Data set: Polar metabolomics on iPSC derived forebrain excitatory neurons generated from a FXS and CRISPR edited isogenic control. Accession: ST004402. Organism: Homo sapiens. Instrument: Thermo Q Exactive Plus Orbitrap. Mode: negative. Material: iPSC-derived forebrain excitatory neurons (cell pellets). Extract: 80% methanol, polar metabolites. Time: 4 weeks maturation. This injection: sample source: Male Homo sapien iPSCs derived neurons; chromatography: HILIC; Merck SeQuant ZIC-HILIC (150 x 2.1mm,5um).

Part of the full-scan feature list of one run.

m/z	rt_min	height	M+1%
136.051	2.55	1.0e6	10
94.003	2.55	2.9e5	-
116.906	2.57	2.4e7	1
120.900	2.57	8.1e6	1
166.887	2.57	2.6e5	-
160.896	2.59	7.5e6	-
162.893	2.59	7.5e6	3
135.044	2.59	6.9e6	9
224.894	2.59	6.6e5	-
222.897	2.59	5.5e5	-
106.040	2.64	1.1e7	-
398.087	2.67	3.2e6	16
134.006	2.67	4.3e5	-
180.033	2.69	9.7e5	-
149.000	2.69	7.9e5	7
171.011	2.69	4.4e5	-
140.950	2.76	4.4e5	-
142.948	2.76	2.8e5	-
204.089	2.83	6.5e5	-
134.046	2.88	4.4e5	-
166.053	2.96	1.0e6	-
98.948	3.00	1.0e6	-
100.945	3.00	3.4e5	-
222.099	3.00	2.9e5	-
94.979	3.12	7.3e5	-
130.929	3.15	6.0e5	-
190.054	3.15	3.0e5	-
82.945	3.17	5.7e6	-
84.942	3.17	3.7e6	-
121.028	3.20	2.6e6	8
128.932	3.25	2.8e7	-
82.945	3.25	1.6e7	-
135.011	3.25	6.1e5	19
353.049	3.27	1.4e6	24
126.940	3.27	2.7e5	-
126.935	3.32	5.3e7	2
84.942	3.32	1.5e7	1
130.929	3.32	6.2e6	2
136.050	3.32	8.1e5	-
128.926	3.32	2.6e5	-
